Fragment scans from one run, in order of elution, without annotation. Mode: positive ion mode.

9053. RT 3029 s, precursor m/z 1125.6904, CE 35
[
* 864.5134 -> 2
* 995.6306 -> 7
* 996.7067 -> 4
* 1038.8112 -> 4
* 1039.7302 -> 2
* 1066.0546 -> 17
* 1066.7200 -> 100
* 1067.6550 -> 66
* 1096.6914 -> 4
* 1097.7325 -> 2
* 1106.6715 -> 26
* 1107.7264 -> 18
]

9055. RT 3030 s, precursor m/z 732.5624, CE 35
[
* 552.4586 -> 8
* 570.3763 -> 100
* 714.5140 -> 3
]

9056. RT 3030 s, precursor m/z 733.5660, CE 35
[
* 553.5071 -> 9
* 570.5228 -> 35
* 571.3819 -> 100
* 715.4760 -> 4
]

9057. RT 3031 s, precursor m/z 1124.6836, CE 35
[
* 863.5884 -> 3
* 898.5092 -> 2
* 994.5874 -> 7
* 995.6019 -> 6
* 1037.7151 -> 3
* 1038.7081 -> 3
* 1065.7012 -> 100
* 1066.6461 -> 75
* 1095.6538 -> 4
* 1096.6646 -> 3
* 1105.6472 -> 21
* 1106.6876 -> 19
]

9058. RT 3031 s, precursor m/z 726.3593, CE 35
[
* 326.0703 -> 6
* 399.2043 -> 4
* 428.1451 -> 6
* 447.1286 -> 5
* 461.2280 -> 12
* 473.8971 -> 9
* 474.8928 -> 8
* 530.0231 -> 11
* 559.7485 -> 4
* 564.3079 -> 11
* 565.5193 -> 17
* 588.4745 -> 6
* 608.2762 -> 79
* 609.4479 -> 100
* 610.2285 -> 10
* 613.2704 -> 51
* 613.9879 -> 19
* 619.8405 -> 14
* 622.4441 -> 13
* 624.3958 -> 7
* 627.3267 -> 51
* 633.7139 -> 8
* 639.8176 -> 6
* 666.1400 -> 5
* 669.3713 -> 14
* 679.8177 -> 5
* 708.6931 -> 13
* 719.6141 -> 7
]

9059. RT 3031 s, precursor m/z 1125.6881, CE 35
[
* 995.6975 -> 7
* 996.7883 -> 3
* 1038.7400 -> 3
* 1066.6061 -> 100
* 1067.6373 -> 48
* 1096.6746 -> 3
* 1097.6660 -> 2
* 1106.6517 -> 24
* 1107.6553 -> 12
]

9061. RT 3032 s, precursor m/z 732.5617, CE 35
[
* 552.4000 -> 8
* 570.3431 -> 100
]

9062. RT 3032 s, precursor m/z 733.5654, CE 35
[
* 552.4517 -> 3
* 553.5302 -> 10
* 570.3626 -> 36
* 571.3873 -> 100
]

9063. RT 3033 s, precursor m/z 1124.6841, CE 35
[
* 864.5194 -> 2
* 994.6091 -> 3
* 995.6337 -> 6
* 1037.7223 -> 2
* 1038.6205 -> 4
* 1065.6550 -> 42
* 1066.6169 -> 100
* 1096.6589 -> 5
* 1105.6458 -> 10
* 1106.6659 -> 26
]

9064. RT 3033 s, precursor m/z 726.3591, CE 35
[
* 427.0799 -> 7
* 443.2607 -> 4
* 478.1874 -> 4
* 507.2937 -> 8
* 526.1082 -> 14
* 529.5084 -> 6
* 538.3349 -> 3
* 556.9280 -> 5
* 608.3820 -> 35
* 609.2608 -> 100
* 611.6605 -> 7
* 613.5526 -> 4
* 614.3013 -> 20
* 623.0674 -> 22
* 623.8043 -> 9
* 627.4598 -> 19
* 632.8081 -> 12
* 644.4775 -> 6
* 654.3235 -> 8
* 657.2540 -> 7
* 663.8079 -> 12
* 669.6125 -> 34
* 675.9666 -> 13
* 685.4489 -> 7
* 697.6635 -> 6
* 707.4235 -> 9
* 708.9029 -> 11
]

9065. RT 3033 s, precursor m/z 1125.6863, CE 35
[
* 864.4939 -> 2
* 995.6370 -> 6
* 996.6099 -> 4
* 1038.5679 -> 3
* 1039.6488 -> 3
* 1066.6282 -> 100
* 1067.7694 -> 62
* 1096.7339 -> 4
* 1097.6770 -> 2
* 1106.6837 -> 22
* 1107.6765 -> 16
]

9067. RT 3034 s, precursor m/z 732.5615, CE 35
[
* 552.4327 -> 10
* 570.3763 -> 100
* 714.4643 -> 2
]

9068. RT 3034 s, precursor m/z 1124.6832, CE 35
[
* 863.5394 -> 2
* 994.5553 -> 7
* 995.5618 -> 7
* 1037.7313 -> 4
* 1038.7952 -> 3
* 1065.6591 -> 93
* 1066.6672 -> 100
* 1095.6060 -> 4
* 1096.7275 -> 4
* 1105.6450 -> 21
* 1106.6714 -> 25
]

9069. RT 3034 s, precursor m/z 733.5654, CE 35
[
* 553.4156 -> 11
* 570.4821 -> 29
* 571.4639 -> 100
* 715.3494 -> 4
]

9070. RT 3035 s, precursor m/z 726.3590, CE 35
[
* 251.1761 -> 6
* 368.3354 -> 5
* 385.2097 -> 4
* 425.6615 -> 6
* 487.5355 -> 5
* 500.4042 -> 8
* 511.9249 -> 5
* 517.3008 -> 9
* 559.6744 -> 8
* 564.3423 -> 9
* 576.2458 -> 2
* 585.6465 -> 18
* 595.5350 -> 6
* 596.6523 -> 25
* 597.4089 -> 4
* 608.3984 -> 100
* 609.2606 -> 65
* 612.4342 -> 28
* 613.5272 -> 70
* 616.3848 -> 6
* 622.3126 -> 29
* 627.3586 -> 10
* 641.6044 -> 8
* 651.3835 -> 13
* 655.3267 -> 7
* 665.1260 -> 13
* 707.3254 -> 9
* 708.6372 -> 18
]

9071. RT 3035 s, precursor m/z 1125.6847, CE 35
[
* 864.5876 -> 2
* 995.0862 -> 3
* 995.7634 -> 6
* 996.6918 -> 6
* 1038.7036 -> 3
* 1039.5427 -> 3
* 1062.7416 -> 2
* 1065.9646 -> 14
* 1066.6802 -> 100
* 1067.6283 -> 85
* 1096.5781 -> 4
* 1097.7249 -> 4
* 1106.6194 -> 24
* 1107.6702 -> 22
]

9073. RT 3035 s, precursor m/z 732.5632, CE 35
[
* 552.4404 -> 8
* 570.4061 -> 100
]

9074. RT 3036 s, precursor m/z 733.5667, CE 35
[
* 553.0416 -> 6
* 553.6665 -> 7
* 570.4683 -> 26
* 571.3724 -> 100
* 715.3684 -> 2
]

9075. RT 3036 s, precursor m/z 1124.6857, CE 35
[
* 863.4745 -> 3
* 994.5881 -> 8
* 995.6582 -> 6
* 1037.6831 -> 4
* 1038.6270 -> 4
* 1065.6765 -> 100
* 1066.6381 -> 85
* 1095.6375 -> 4
* 1096.7444 -> 3
* 1105.6660 -> 26
* 1106.6692 -> 23
]

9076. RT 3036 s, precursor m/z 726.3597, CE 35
[
* 224.8839 -> 18
* 255.1555 -> 19
* 315.3506 -> 25
* 371.2655 -> 11
* 470.3135 -> 12
* 473.3854 -> 26
* 477.3375 -> 15
* 500.5536 -> 43
* 515.3946 -> 26
* 560.5784 -> 14
* 583.4150 -> 11
* 596.4079 -> 16
* 597.5052 -> 16
* 606.8989 -> 12
* 608.7287 -> 26
* 609.4313 -> 100
* 613.2440 -> 42
* 627.6360 -> 43
* 628.9173 -> 20
* 666.7668 -> 10
* 671.6235 -> 20
* 680.3969 -> 25
* 682.6964 -> 16
* 693.2671 -> 63
* 696.7750 -> 10
* 698.4006 -> 14
* 707.6765 -> 35
* 708.5414 -> 35
]

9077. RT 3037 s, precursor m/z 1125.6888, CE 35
[
* 995.6604 -> 6
* 996.6738 -> 7
* 1038.6428 -> 3
* 1039.6428 -> 4
* 1066.6116 -> 100
* 1067.6511 -> 90
* 1096.7305 -> 3
* 1097.8279 -> 4
* 1106.6951 -> 21
* 1107.6743 -> 24
]

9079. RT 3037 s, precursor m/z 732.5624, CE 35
[
* 552.6075 -> 10
* 570.3709 -> 100
* 714.5961 -> 2
]

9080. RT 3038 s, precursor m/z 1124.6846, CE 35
[
* 863.4395 -> 3
* 864.4567 -> 2
* 994.6133 -> 8
* 995.6368 -> 6
* 1037.6584 -> 4
* 1038.7358 -> 3
* 1065.6648 -> 100
* 1066.6477 -> 85
* 1095.5977 -> 3
* 1096.5897 -> 4
* 1105.6764 -> 23
* 1106.6794 -> 21
]

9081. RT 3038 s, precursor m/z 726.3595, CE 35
[
* 244.2348 -> 11
* 310.2391 -> 9
* 395.6666 -> 6
* 442.3439 -> 11
* 469.2299 -> 7
* 482.8906 -> 11
* 499.6935 -> 6
* 518.5727 -> 13
* 524.4512 -> 8
* 595.5487 -> 7
* 597.2917 -> 23
* 608.3369 -> 59
* 609.2668 -> 100
* 611.9945 -> 31
* 612.8371 -> 46
* 613.5291 -> 89
* 614.6699 -> 11
* 627.4410 -> 45
* 629.6927 -> 10
* 667.3223 -> 15
* 669.2777 -> 24
* 670.6345 -> 11
* 690.6537 -> 8
* 694.1474 -> 19
* 706.3908 -> 13
* 707.4509 -> 23
* 708.8381 -> 39
* 709.5820 -> 21
]

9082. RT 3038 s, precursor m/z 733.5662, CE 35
[
* 552.4029 -> 2
* 553.4194 -> 8
* 570.5652 -> 28
* 571.5026 -> 100
* 715.3781 -> 2
]

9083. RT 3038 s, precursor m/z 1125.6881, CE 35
[
* 995.6808 -> 6
* 996.6650 -> 6
* 1038.7246 -> 4
* 1039.7693 -> 4
* 1066.6003 -> 100
* 1067.6268 -> 78
* 1096.6548 -> 3
* 1097.6050 -> 3
* 1106.6372 -> 21
* 1107.6287 -> 20
]

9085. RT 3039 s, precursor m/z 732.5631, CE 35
[
* 552.4490 -> 8
* 570.4542 -> 100
]

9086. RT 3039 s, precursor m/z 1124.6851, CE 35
[
* 863.5620 -> 2
* 994.5907 -> 6
* 995.7134 -> 7
* 1037.7373 -> 3
* 1038.7185 -> 3
* 1061.7253 -> 2
* 1065.6891 -> 94
* 1066.6274 -> 100
* 1095.6656 -> 3
* 1096.6752 -> 4
* 1105.6566 -> 26
* 1106.6655 -> 25
]

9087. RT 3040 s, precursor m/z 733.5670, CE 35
[
* 407.7476 -> 2
* 414.4949 -> 2
* 521.2689 -> 3
* 552.9805 -> 6
* 553.6420 -> 16
* 570.6796 -> 47
* 571.4389 -> 100
* 621.4645 -> 8
* 715.5906 -> 5
]

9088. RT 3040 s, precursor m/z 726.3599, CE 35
[
* 353.4316 -> 15
* 436.3213 -> 9
* 460.8152 -> 14
* 472.4670 -> 14
* 502.4452 -> 15
* 503.4423 -> 7
* 525.1300 -> 7
* 536.6347 -> 22
* 564.4810 -> 14
* 567.9546 -> 26
* 581.4802 -> 9
* 592.5279 -> 10
* 601.4173 -> 17
* 608.4236 -> 38
* 609.4711 -> 100
* 613.4057 -> 86
* 622.4667 -> 38
* 627.6682 -> 62
* 628.5527 -> 9
* 631.1902 -> 13
* 641.4814 -> 25
* 658.4777 -> 14
* 669.4509 -> 29
* 679.8161 -> 16
* 693.6082 -> 7
* 694.2476 -> 12
* 707.3185 -> 41
* 708.2914 -> 31
]

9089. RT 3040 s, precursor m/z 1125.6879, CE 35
[
* 995.6013 -> 8
* 996.6558 -> 4
* 1038.6143 -> 3
* 1039.6282 -> 3
* 1065.9575 -> 15
* 1066.6733 -> 100
* 1067.6864 -> 72
* 1096.7627 -> 3
* 1097.7075 -> 3
* 1106.6500 -> 25
* 1107.6958 -> 20
]

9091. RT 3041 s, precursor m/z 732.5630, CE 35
[
* 552.4512 -> 8
* 570.3624 -> 100
* 714.5013 -> 2
]

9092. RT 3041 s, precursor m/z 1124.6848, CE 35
[
* 899.4752 -> 2
* 994.6394 -> 5
* 995.6770 -> 7
* 1037.6882 -> 3
* 1038.6920 -> 4
* 1065.6576 -> 70
* 1066.6721 -> 100
* 1095.6903 -> 2
* 1096.6836 -> 4
* 1105.7847 -> 19
* 1106.7029 -> 23
]

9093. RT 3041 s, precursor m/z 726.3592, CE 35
[
* 305.7451 -> 6
* 333.3752 -> 8
* 340.2247 -> 5
* 344.2113 -> 5
* 442.2867 -> 9
* 445.4077 -> 5
* 448.4439 -> 5
* 451.0356 -> 8
* 461.4956 -> 8
* 485.1880 -> 8
* 487.6790 -> 5
* 497.1810 -> 16
* 511.8671 -> 7
* 513.2879 -> 11
* 608.4339 -> 96
* 609.5147 -> 100
* 613.4004 -> 93
* 623.4436 -> 13
* 626.4460 -> 4
* 627.2628 -> 17
* 654.3631 -> 5
* 669.7990 -> 18
* 673.5329 -> 5
* 689.5686 -> 7
* 694.0837 -> 11
* 707.4894 -> 27
* 708.2789 -> 15
* 709.2867 -> 9
]

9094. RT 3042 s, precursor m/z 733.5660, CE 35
[
* 340.2609 -> 4
* 495.1726 -> 2
* 508.1038 -> 2
* 521.6148 -> 3
* 553.4788 -> 9
* 570.3924 -> 26
* 571.3572 -> 100
* 599.9392 -> 5
* 612.2928 -> 3
* 620.7275 -> 3
* 621.3448 -> 4
* 635.4539 -> 3
* 657.3647 -> 2
* 673.5943 -> 2
* 715.6494 -> 12
]

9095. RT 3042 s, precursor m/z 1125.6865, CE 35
[
* 995.7323 -> 5
* 996.6119 -> 4
* 1038.6831 -> 3
* 1039.7073 -> 2
* 1066.6072 -> 100
* 1067.6493 -> 53
* 1096.5892 -> 3
* 1097.6570 -> 2
* 1106.5825 -> 22
* 1107.7002 -> 15
]

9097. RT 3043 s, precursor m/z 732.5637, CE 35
[
* 552.5459 -> 10
* 570.3328 -> 100
]

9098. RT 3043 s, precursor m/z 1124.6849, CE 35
[
* 863.5050 -> 2
* 994.6355 -> 7
* 995.7229 -> 6
* 1037.6346 -> 4
* 1038.6578 -> 4
* 1065.6455 -> 100
* 1066.6500 -> 84
* 1095.6244 -> 3
* 1096.6479 -> 3
* 1105.6576 -> 22
* 1106.6511 -> 21
]

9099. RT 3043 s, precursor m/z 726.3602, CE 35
[
* 207.1978 -> 11
* 461.3029 -> 10
* 470.5036 -> 4
* 499.7313 -> 5
* 514.3913 -> 4
* 529.0471 -> 9
* 557.7263 -> 30
* 559.1531 -> 14
* 560.5436 -> 6
* 585.2631 -> 5
* 597.8461 -> 8
* 608.5493 -> 100
* 609.4134 -> 68
* 613.1762 -> 25
* 614.5544 -> 4
* 622.0756 -> 14
* 625.3328 -> 6
* 627.1716 -> 21
* 635.2917 -> 8
* 645.7495 -> 5
* 649.1983 -> 7
* 663.4857 -> 9
* 665.6064 -> 6
* 667.7746 -> 8
* 673.6917 -> 4
* 689.5555 -> 6
* 707.6585 -> 16
* 709.3120 -> 15
]

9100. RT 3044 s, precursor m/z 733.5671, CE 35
[
* 263.2793 -> 2
* 281.1337 -> 4
* 336.3336 -> 3
* 493.1704 -> 3
* 509.7622 -> 3
* 520.5321 -> 6
* 521.4438 -> 6
* 528.6557 -> 5
* 553.6031 -> 22
* 562.1296 -> 3
* 570.7099 -> 43
* 571.4228 -> 100
* 621.6152 -> 3
* 635.2599 -> 2
* 646.3730 -> 3
* 679.9993 -> 4
* 680.9247 -> 2
* 715.4048 -> 7
* 716.1119 -> 5
* 718.3103 -> 4
]

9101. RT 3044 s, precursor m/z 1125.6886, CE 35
[
* 995.6498 -> 6
* 996.7500 -> 6
* 1038.6276 -> 3
* 1039.6946 -> 4
* 1066.6106 -> 98
* 1067.6104 -> 100
* 1096.6772 -> 3
* 1097.6470 -> 4
* 1106.6704 -> 21
* 1107.6704 -> 23
]

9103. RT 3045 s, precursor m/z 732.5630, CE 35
[
* 552.4866 -> 10
* 570.3676 -> 100
* 714.3826 -> 2
]

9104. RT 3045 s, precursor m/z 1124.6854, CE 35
[
* 863.5225 -> 2
* 994.6010 -> 7
* 995.6367 -> 7
* 1037.6796 -> 3
* 1038.6537 -> 4
* 1065.6848 -> 93
* 1066.6649 -> 100
* 1095.6335 -> 4
* 1096.6715 -> 5
* 1105.7269 -> 22
* 1106.6564 -> 26
]

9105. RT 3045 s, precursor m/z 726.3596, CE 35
[
* 348.3403 -> 16
* 351.9716 -> 15
* 366.3205 -> 15
* 471.2058 -> 19
* 508.6804 -> 10
* 513.2135 -> 10
* 516.2766 -> 27
* 520.4150 -> 19
* 533.8442 -> 16
* 538.1564 -> 26
* 557.3655 -> 8
* 585.4791 -> 22
* 591.1117 -> 11
* 608.4037 -> 88
* 609.3185 -> 100
* 611.3915 -> 9
* 613.4258 -> 83
* 614.2708 -> 26
* 625.5460 -> 38
* 627.8106 -> 38
* 654.6497 -> 10
* 658.5598 -> 9
* 661.2488 -> 8
* 669.5110 -> 31
* 681.5523 -> 11
* 689.1562 -> 9
* 694.6987 -> 27
* 707.7883 -> 50
]

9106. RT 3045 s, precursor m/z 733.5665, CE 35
[
* 210.2023 -> 3
* 371.4446 -> 7
* 402.3605 -> 5
* 423.1129 -> 5
* 455.1451 -> 3
* 463.1829 -> 3
* 477.1832 -> 4
* 491.2677 -> 9
* 502.3116 -> 7
* 509.0403 -> 6
* 512.7591 -> 7
* 521.2750 -> 3
* 535.2052 -> 7
* 553.7247 -> 38
* 570.7444 -> 53
* 571.4559 -> 100
* 601.4254 -> 4
* 602.0573 -> 3
* 622.2662 -> 8
* 624.4676 -> 4
* 632.6260 -> 3
* 645.3465 -> 4
* 675.4973 -> 6
* 687.4445 -> 5
* 690.9406 -> 5
* 697.0754 -> 4
* 706.4482 -> 3
* 715.3411 -> 36
]

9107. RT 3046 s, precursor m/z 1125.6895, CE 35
[
* 864.5941 -> 3
* 995.6868 -> 7
* 996.7278 -> 6
* 1038.6934 -> 3
* 1039.6187 -> 4
* 1065.9161 -> 11
* 1066.6777 -> 98
* 1067.6592 -> 100
* 1096.7458 -> 3
* 1097.7445 -> 3
* 1106.7029 -> 25
* 1107.6770 -> 27
]

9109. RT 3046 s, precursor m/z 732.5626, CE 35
[
* 520.4382 -> 3
* 552.5087 -> 7
* 570.3695 -> 100
* 714.4239 -> 3
]

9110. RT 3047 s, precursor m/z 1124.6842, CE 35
[
* 863.5006 -> 3
* 898.4547 -> 2
* 899.6235 -> 2
* 994.5732 -> 7
* 995.6768 -> 6
* 1037.7062 -> 3
* 1038.6375 -> 4
* 1065.6919 -> 100
* 1066.6581 -> 91
* 1095.6680 -> 3
* 1096.7920 -> 3
* 1105.6938 -> 22
* 1106.6802 -> 23
]

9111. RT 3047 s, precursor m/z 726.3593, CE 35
[
* 306.2390 -> 14
* 337.2247 -> 12
* 371.3976 -> 6
* 378.8002 -> 8
* 389.1733 -> 5
* 399.2629 -> 3
* 422.9766 -> 3
* 455.9168 -> 15
* 471.2448 -> 6
* 479.3796 -> 6
* 514.3848 -> 5
* 525.3927 -> 4
* 529.4778 -> 20
* 537.4607 -> 3
* 596.2693 -> 3
* 599.3300 -> 9
* 608.1892 -> 23
* 609.3696 -> 100
* 613.3477 -> 35
* 614.4323 -> 20
* 627.4615 -> 12
* 628.1413 -> 11
* 651.0280 -> 14
* 689.5646 -> 6
* 691.2380 -> 3
* 707.4278 -> 23
* 708.1014 -> 16
* 708.8041 -> 3
]

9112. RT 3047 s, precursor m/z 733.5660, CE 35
[
* 377.4641 -> 2
* 378.2691 -> 5
* 390.9613 -> 5
* 398.1000 -> 2
* 433.4725 -> 5
* 453.1023 -> 4
* 453.9607 -> 5
* 483.5285 -> 4
* 503.6967 -> 2
* 521.4299 -> 5
* 525.0675 -> 2
* 553.5217 -> 14
* 570.3707 -> 26
* 571.3719 -> 100
* 572.2493 -> 4
* 588.6052 -> 3
* 600.1393 -> 7
* 621.7137 -> 4
* 635.5632 -> 4
* 638.7703 -> 4
* 669.3533 -> 6
* 697.5674 -> 3
* 715.4271 -> 9
]

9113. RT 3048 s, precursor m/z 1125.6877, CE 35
[
* 995.6387 -> 6
* 996.5942 -> 8
* 1038.5984 -> 3
* 1039.6665 -> 4
* 1066.0874 -> 14
* 1066.8154 -> 95
* 1067.6638 -> 100
* 1096.6426 -> 2
* 1097.7100 -> 4
* 1106.6199 -> 17
* 1107.6543 -> 30
]

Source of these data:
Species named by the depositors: Brassica oleracea var. capitata
MS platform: LTQ-FT (Thermo Fisher Scientific)
Run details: cultivar: YR Tenkuu; organism: Brassica oleracea var. capitata; tissue: leaf
Data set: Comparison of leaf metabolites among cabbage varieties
